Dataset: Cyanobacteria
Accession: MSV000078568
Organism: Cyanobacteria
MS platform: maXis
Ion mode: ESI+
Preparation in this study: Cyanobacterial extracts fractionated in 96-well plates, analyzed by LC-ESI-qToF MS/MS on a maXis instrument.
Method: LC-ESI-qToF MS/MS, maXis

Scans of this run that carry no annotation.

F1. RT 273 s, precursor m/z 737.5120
|m/z|intensidade|
|---:|---:|
|737.5027|100|
|158.9755|13|
|411.2111|12|
|444.2873|12|
|183.9470|10|
|158.0609|10|
|163.1101|10|
|735.4200|10|
|393.1894|9|
|351.1878|9|
|682.2483|8|
|718.4946|8|
|423.1248|8|
|426.7558|8|

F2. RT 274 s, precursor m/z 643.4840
|m/z|intensidade|
|---:|---:|
|641.2600|100|
|640.4128|36|
|641.4096|25|
|491.2068|22|
|581.2473|12|
|536.2408|12|
|537.2467|11|
|563.2218|10|
|639.4103|10|
|371.1499|9|
|624.3176|9|
|554.2392|8|
|492.2249|8|
|640.2769|8|

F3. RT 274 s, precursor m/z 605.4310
|m/z|intensidade|
|---:|---:|
|605.4224|100|
|148.0939|7|
|603.3811|7|
|193.1121|6|
|191.0295|6|
|309.2856|6|
|552.2467|6|
|603.4150|5|
|527.0500|5|
|602.7376|5|
|413.1900|5|
|177.0139|5|
|602.4543|5|
|270.3128|5|

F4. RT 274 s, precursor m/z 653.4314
|m/z|intensidade|
|---:|---:|
|650.4515|100|
|649.4467|53|
|651.4630|27|
|650.5691|25|
|582.2874|25|
|581.2274|24|
|376.2514|23|
|142.9415|22|
|325.3306|21|
|568.2353|21|
|591.2636|20|
|651.2847|20|
|651.2975|20|
|651.3897|20|

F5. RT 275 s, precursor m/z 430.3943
|m/z|intensidade|
|---:|---:|
|311.2921|100|
|312.2946|19|
|313.2934|18|
|226.9489|17|
|142.0863|13|
|332.2489|13|
|225.0808|13|
|93.0714|12|
|257.0979|12|
|211.0309|12|
|376.2553|11|
|392.2860|11|
|295.2035|10|
|219.1808|10|

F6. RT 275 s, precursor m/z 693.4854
|m/z|intensidade|
|---:|---:|
|691.4101|100|
|371.1667|97|
|545.8064|85|
|234.1432|84|
|167.1021|79|
|349.1801|75|
|345.2489|74|
|549.2480|74|
|376.2939|71|
|257.2511|69|
|329.2518|69|
|325.0901|68|
|403.2495|68|
|554.2129|68|

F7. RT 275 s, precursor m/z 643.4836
|m/z|intensidade|
|---:|---:|
|643.4753|100|
|641.2588|84|
|640.4127|32|
|491.2133|23|
|641.4175|21|
|536.2358|19|
|623.2433|17|
|640.2587|16|
|537.2253|15|
|521.2267|13|
|625.2491|12|
|482.2265|12|
|641.3830|12|
|519.2375|11|

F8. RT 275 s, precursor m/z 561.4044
|m/z|intensidade|
|---:|---:|
|537.2360|100|
|559.3384|83|
|539.7089|71|
|525.2695|68|
|559.5249|68|
|475.2229|67|
|274.0890|65|
|494.2503|65|
|546.5506|65|
|476.2952|63|
|209.1156|62|
|559.3935|60|
|133.0601|59|
|464.2148|59|

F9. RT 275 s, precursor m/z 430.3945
|m/z|intensidade|
|---:|---:|
|311.2910|100|
|211.0324|52|
|312.2967|44|
|233.1180|14|
|427.2971|14|
|212.0418|14|
|353.2458|14|
|355.6552|13|
|428.2802|13|
|392.3175|13|
|197.1350|12|
|310.1437|12|
|317.0624|12|
|178.0137|12|

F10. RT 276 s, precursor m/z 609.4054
|m/z|intensidade|
|---:|---:|
|609.3963|100|
|606.4245|60|
|538.7430|12|
|607.4382|9|
|605.4192|9|
|607.3892|9|
|479.2012|8|
|409.2048|8|
|483.7212|7|
|505.2741|7|
|511.3049|7|
|229.1932|6|
|505.2159|6|
|538.2072|6|

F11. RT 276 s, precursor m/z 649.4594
|m/z|intensidade|
|---:|---:|
|521.2126|100|
|647.4443|92|
|646.4688|71|
|233.0238|68|
|629.2480|63|
|548.2716|62|
|453.7298|56|
|111.0814|54|
|228.1368|54|
|314.2878|53|
|543.1871|52|
|313.2746|51|
|554.2832|49|
|647.4872|49|

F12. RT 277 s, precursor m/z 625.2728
|m/z|intensidade|
|---:|---:|
|607.2543|100|
|270.3176|82|
|493.1829|77|
|623.2632|66|
|494.1854|63|
|608.2420|60|
|538.2126|54|
|459.4344|54|
|349.1765|52|
|575.2211|49|
|493.2649|47|
|517.2140|47|
|252.2637|47|
|511.2433|46|
